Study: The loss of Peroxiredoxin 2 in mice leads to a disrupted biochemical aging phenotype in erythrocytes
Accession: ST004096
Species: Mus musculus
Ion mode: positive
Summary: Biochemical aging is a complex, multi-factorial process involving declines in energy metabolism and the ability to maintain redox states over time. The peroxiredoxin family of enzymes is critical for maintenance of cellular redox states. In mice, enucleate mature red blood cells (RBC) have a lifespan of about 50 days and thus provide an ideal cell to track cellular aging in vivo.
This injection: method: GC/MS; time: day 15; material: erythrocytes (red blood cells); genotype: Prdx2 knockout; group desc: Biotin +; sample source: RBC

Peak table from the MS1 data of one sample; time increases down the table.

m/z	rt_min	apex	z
206.2	7.57	9.4e4	-
95.9	7.58	7.1e4	-
281.3	7.59	8.3e4	-
131.1	7.59	6.1e4	-
76.1	7.61	8.2e4	-
96.2	7.61	9.0e4	1
74.1	7.62	1.1e5	-
149.2	7.62	6.2e4	-
281.1	7.63	9.7e4	-
205.2	7.63	7.1e4	-
188.3	7.65	1.0e5	-
145.9	7.66	1.7e5	-
146.5	7.66	1.5e5	-
96.2	7.66	1.1e5	-
189.3	7.66	7.1e4	-
69.7	7.66	6.9e4	-
221.1	7.66	6.7e4	-
174.2	7.66	5.9e4	-
230.1	7.66	1.2e5	-
148.1	7.66	9.8e4	-
149.1	7.66	6.3e4	-
192.1	7.67	6.7e4	-
72.3	7.67	2.1e5	-
191.0	7.68	8.2e4	-
163.0	7.68	1.4e5	-
71.8	7.68	9.0e4	-
163.2	7.69	1.2e5	-
281.1	7.70	1.5e5	1
132.7	7.71	6.9e4	-
192.1	7.73	5.7e4	-
75.4	7.73	9.8e4	-
71.1	7.74	2.3e5	-
58.1	7.74	1.0e5	-
209.1	7.74	9.1e4	-
206.4	7.74	8.2e4	-
70.1	7.74	7.4e4	-
132.3	7.74	6.2e4	-
221.2	7.74	7.6e4	-
133.1	7.74	7.3e4	-
193.1	7.74	6.4e4	-
326.9	7.75	1.8e5	1
415.0	7.75	1.4e5	1
74.1	7.75	1.3e5	-
191.2	7.75	1.1e5	-
340.9	7.75	9.8e4	-
280.2	7.75	6.5e4	-
76.1	7.75	1.1e5	-
503.2	7.75	6.9e4	-
325.0	7.75	6.8e4	-
329.1	7.75	6.2e4	-
399.1	7.75	6.0e4	-
188.3	7.76	5.7e4	-
132.8	7.77	9.6e4	-
96.3	7.78	7.2e4	-
299.2	7.78	5.7e4	-
206.1	7.80	6.8e4	-
148.1	7.81	2.1e5	-
146.1	7.81	1.5e5	-
150.1	7.81	7.2e4	-
145.1	7.81	6.0e4	-
151.1	7.81	2.4e5	1
149.1	7.81	1.2e5	-
69.1	7.81	1.0e5	-
59.2	7.81	9.9e4	-
265.1	7.81	9.0e4	-
76.0	7.81	8.2e4	-
145.5	7.81	5.6e4	-
131.1	7.82	9.0e4	-
84.2	7.82	6.3e4	-
188.4	7.82	5.7e4	-
191.2	7.82	2.4e5	-
89.3	7.82	2.0e5	-
56.2	7.82	1.7e5	-
285.1	7.82	1.5e5	1
484.3	7.82	1.0e5	1
115.1	7.82	8.5e4	-
132.3	7.82	8.0e4	-
192.2	7.82	6.9e4	-
71.2	7.82	6.7e4	-
167.4	7.82	5.8e4	-
267.1	7.82	5.8e4	-
282.1	7.83	2.6e5	-
104.0	7.83	1.7e5	-
104.6	7.83	1.7e5	-
119.1	7.83	1.6e5	-
283.1	7.83	1.4e5	1
79.1	7.83	1.4e5	-
117.1	7.83	1.3e5	-
134.1	7.83	1.1e5	1
103.1	7.83	1.0e5	-
209.1	7.83	8.6e4	-
51.2	7.83	7.9e4	-
106.1	7.83	6.8e4	-
249.1	7.83	5.8e4	-
55.1	7.83	1.4e5	-
168.0	7.83	1.2e5	-
280.2	7.83	9.5e4	-
221.2	7.83	8.7e4	-
170.1	7.86	2.0e5	1
133.2	7.87	7.1e4	-
71.9	7.87	6.6e4	-
221.2	7.88	1.1e5	-
95.9	7.88	6.5e4	-
209.1	7.88	9.5e4	1
193.2	7.90	5.7e4	-
206.0	7.91	6.1e4	-
206.4	7.91	9.5e4	-
188.2	7.92	7.2e4	-
191.8	7.92	5.6e4	-
71.9	7.95	7.3e4	-
191.1	7.95	7.4e4	-
206.0	7.97	6.5e4	-
208.8	7.97	6.2e4	-
208.1	7.98	1.6e5	-
96.0	7.98	6.8e4	-
206.4	7.99	1.1e5	-
149.1	8.00	6.4e4	-
72.3	8.02	1.2e5	-
281.2	8.04	1.1e5	-
282.3	8.04	5.8e4	-
96.1	8.05	7.2e4	-
280.7	8.05	6.9e4	-
133.0	8.06	1.2e5	-
194.1	8.07	2.4e5	-
180.1	8.07	1.8e5	-
76.1	8.07	1.3e5	-
192.0	8.07	1.0e5	-
131.2	8.07	1.0e5	-
133.2	8.07	1.0e5	-
58.1	8.07	9.1e4	-
57.1	8.07	7.7e4	-
123.8	8.07	6.5e4	-
191.3	8.07	6.5e4	-
181.2	8.07	6.1e4	-
177.2	8.07	5.9e4	-
190.5	8.07	5.7e4	-
193.3	8.07	2.4e5	-
146.3	8.07	1.7e5	-
104.1	8.07	1.5e5	-
298.2	8.07	1.3e5	-
103.1	8.07	1.0e5	-
59.1	8.07	9.6e4	-
178.1	8.07	7.6e4	-
131.9	8.07	6.9e4	-
91.0	8.07	6.0e4	-
122.1	8.07	5.8e4	-
71.7	8.08	9.3e4	-
145.6	8.08	7.6e4	-
70.9	8.08	6.8e4	-
117.1	8.08	6.2e4	-
179.5	8.08	6.1e4	-
205.2	8.09	7.8e4	-
206.3	8.10	8.1e4	-
68.7	8.10	6.6e4	-
149.1	8.10	8.4e4	-
218.2	8.11	1.5e5	-
230.8	8.11	8.6e4	-
96.1	8.11	7.6e4	-
99.3	8.11	6.4e4	-
71.7	8.11	6.1e4	-
100.1	8.12	1.2e5	-
55.1	8.14	7.6e4	-
95.8	8.14	6.7e4	-
229.2	8.14	6.4e4	-
154.0	8.15	1.7e5	-
59.1	8.15	1.4e5	-
131.1	8.15	9.5e4	-
58.2	8.15	9.0e4	-
145.5	8.15	8.5e4	-
86.1	8.15	5.8e4	-
229.9	8.15	2.0e5	-
133.0	8.15	1.4e5	-
121.5	8.15	1.1e5	-
146.1	8.15	8.9e4	-
96.3	8.16	6.4e4	-
140.0	8.17	7.0e4	-
298.9	8.17	7.0e4	-
281.1	8.18	1.1e5	-
192.2	8.19	7.0e4	-
193.1	8.20	5.7e4	-
209.2	8.21	1.0e5	-
95.7	8.21	6.9e4	-
315.2	8.21	9.6e4	-
314.1	8.22	1.7e5	-
316.1	8.22	6.8e4	-
100.1	8.22	6.6e4	-
72.6	8.22	1.8e5	-
146.7	8.22	1.6e5	-
72.2	8.25	8.3e4	-
191.1	8.25	7.7e4	-
205.9	8.25	6.2e4	-
206.5	8.26	1.2e5	-
69.1	8.27	8.3e4	-
133.2	8.27	9.5e4	-
149.2	8.28	6.6e4	-
205.3	8.28	5.7e4	-
221.1	8.29	1.9e5	-
263.3	8.29	1.2e5	-
190.8	8.30	7.4e4	-
72.6	8.32	2.3e5	-
146.5	8.33	1.1e5	-
281.3	8.34	7.2e4	-
132.7	8.34	5.7e4	-
206.3	8.35	9.9e4	-
146.3	8.37	8.0e4	-
72.0	8.37	9.9e4	-
142.8	8.37	8.5e4	-
314.3	8.37	6.8e4	-
329.1	8.38	1.2e5	-
114.8	8.38	8.8e4	-
74.2	8.38	7.8e4	-
100.2	8.38	6.9e4	-
143.3	8.38	1.2e5	1
281.2	8.38	9.0e4	-
117.0	8.38	7.8e4	-
116.1	8.38	7.2e4	-
188.3	8.38	5.8e4	-
206.6	8.39	1.6e5	-
99.8	8.39	1.0e5	-
205.4	8.39	9.1e4	-
209.2	8.39	7.7e4	1
96.1	8.41	7.9e4	-
69.1	8.42	5.7e4	-
146.0	8.44	8.9e4	-
149.1	8.44	5.9e4	-
266.8	8.47	6.0e4	-
260.2	8.47	1.0e5	-
96.0	8.47	7.4e4	-
191.1	8.47	6.6e4	-
261.1	8.47	7.2e4	-
299.2	8.48	7.1e4	-
76.2	8.49	7.0e4	-
154.3	8.49	1.0e5	1
96.1	8.50	8.4e4	-
214.3	8.51	1.2e5	-
77.0	8.52	1.5e5	-
299.2	8.52	9.0e4	-
148.1	8.53	7.3e4	-
149.2	8.53	6.6e4	-
75.3	8.55	9.0e4	-
72.4	8.56	7.0e4	-
146.2	8.56	5.7e4	-
209.3	8.57	8.2e4	-
72.1	8.57	7.7e4	-
74.2	8.57	6.3e4	-
281.1	8.58	1.3e5	-
191.1	8.59	9.2e4	-
299.2	8.59	6.7e4	-
299.2	8.66	6.6e4	-
95.5	8.66	6.2e4	-
77.0	8.67	1.3e5	-
149.1	8.67	7.7e4	-
76.0	8.67	6.7e4	-
206.2	8.68	8.3e4	-
283.1	8.68	7.5e4	1
211.1	8.69	1.5e5	-
193.1	8.69	6.1e4	-
192.2	8.70	7.1e4	-
96.1	8.72	8.2e4	-
146.2	8.72	7.2e4	-
209.0	8.74	6.5e4	-
66.1	8.75	6.4e4	-
72.4	8.75	1.6e5	-
355.0	8.75	6.4e4	-
168.2	8.75	6.3e4	-
77.1	8.76	1.8e5	-
221.1	8.76	7.0e4	-
208.2	8.77	1.6e5	-
209.2	8.77	9.7e4	-
72.3	8.79	1.9e5	-
115.2	8.79	8.8e4	-
141.2	8.79	7.7e4	-
59.1	8.79	6.8e4	-
162.1	8.79	6.6e4	-
74.1	8.79	1.7e5	-
100.1	8.79	8.2e4	-
69.1	8.80	8.5e4	-
76.1	8.80	5.8e4	-
72.3	8.81	1.6e5	-
156.1	8.81	1.3e5	-
148.1	8.81	1.0e5	-
348.2	8.81	7.3e4	-
247.2	8.82	2.1e5	-
128.0	8.82	1.8e5	-
248.2	8.82	1.4e5	1
146.4	8.82	1.0e5	-
133.0	8.82	8.7e4	-
149.0	8.82	8.6e4	-
218.4	8.82	8.0e4	-
56.2	8.82	7.3e4	-
100.1	8.82	6.8e4	-
84.1	8.82	5.9e4	-
75.0	8.82	2.5e5	-
206.3	8.82	8.1e4	-
145.8	8.82	7.8e4	-
131.1	8.82	7.4e4	-
221.3	8.83	9.0e4	-
191.1	8.84	8.3e4	-
209.1	8.85	9.2e4	-
257.2	8.86	8.0e4	-
241.2	8.86	5.9e4	-
188.2	8.87	9.2e4	-
69.0	8.88	6.8e4	-
146.7	8.89	1.1e5	-
205.4	8.89	5.8e4	-
193.1	8.89	9.5e4	-
206.0	8.90	6.2e4	-
221.1	8.90	1.9e5	1
133.1	8.90	6.6e4	-
281.1	8.91	2.1e5	1
355.2	8.91	1.9e5	1
72.1	8.91	1.4e5	-
356.9	8.91	6.2e4	-
267.1	8.91	6.1e4	-
415.2	8.91	5.8e4	-
96.8	8.91	6.6e4	-
148.0	8.94	9.5e4	-
96.0	8.95	1.0e5	-
132.8	8.95	7.9e4	-
149.1	8.95	5.8e4	-
72.3	8.95	1.0e5	-
146.5	8.96	9.9e4	-
146.0	8.96	5.9e4	-
206.6	8.98	2.2e5	-
191.0	8.98	9.5e4	-
69.0	9.00	6.7e4	-
96.2	9.01	7.2e4	-
148.9	9.03	5.8e4	-
206.2	9.04	7.4e4	-
76.2	9.06	8.2e4	-
117.0	9.06	7.8e4	-
257.4	9.07	6.4e4	-
452.1	9.08	2.0e5	1
450.6	9.08	1.6e5	-
298.5	9.08	7.3e4	-
72.2	9.08	1.5e5	-
299.1	9.08	9.9e4	1
206.2	9.08	9.7e4	-
133.1	9.08	7.5e4	-
77.1	9.11	1.3e5	-
74.0	9.12	6.4e4	-
96.1	9.12	5.9e4	-
205.5	9.14	6.5e4	-
191.2	9.16	8.2e4	-
133.0	9.16	7.9e4	-
74.2	9.17	8.6e4	-
95.9	9.20	1.1e5	-
281.1	9.21	1.0e5	-
206.4	9.23	8.8e4	-
205.2	9.23	5.8e4	-
208.1	9.25	1.5e5	-
299.2	9.25	5.7e4	-
149.1	9.26	6.7e4	-
192.2	9.26	5.7e4	-
145.7	9.26	6.5e4	-
72.1	9.26	6.9e4	-
104.0	9.28	1.0e5	-
76.2	9.28	8.4e4	-
95.7	9.28	6.1e4	-
132.8	9.29	2.1e5	-
65.1	9.29	2.1e5	-
90.4	9.29	2.0e5	-
71.1	9.29	1.8e5	-
77.9	9.29	1.6e5	-
134.2	9.29	9.2e4	-
133.2	9.29	2.4e5	-
78.1	9.29	2.4e5	-
57.1	9.29	2.4e5	1
77.0	9.29	1.9e5	-
104.3	9.29	1.8e5	-
55.1	9.29	1.6e5	-
119.2	9.29	1.4e5	-
89.8	9.29	1.4e5	-
56.1	9.29	1.1e5	-
69.1	9.29	9.8e4	-
79.1	9.29	9.7e4	-
132.0	9.29	8.2e4	-
70.4	9.29	7.1e4	-
148.1	9.29	7.1e4	-
115.1	9.29	6.8e4	-
103.0	9.29	6.4e4	-
117.0	9.29	6.3e4	-
88.5	9.29	5.9e4	-
131.2	9.30	6.8e4	-
66.1	9.30	5.8e4	-
85.1	9.30	6.8e4	-
206.3	9.31	9.3e4	-
291.1	9.34	1.3e5	-
193.2	9.34	9.7e4	-
276.1	9.34	2.4e5	-
205.3	9.34	1.5e5	-
77.0	9.34	1.4e5	-
189.2	9.34	1.3e5	-
115.1	9.34	1.1e5	-
95.2	9.34	1.0e5	-
191.0	9.34	9.4e4	-
129.0	9.34	7.7e4	-
187.2	9.34	7.6e4	-
262.2	9.34	7.6e4	-
166.2	9.34	6.0e4	-
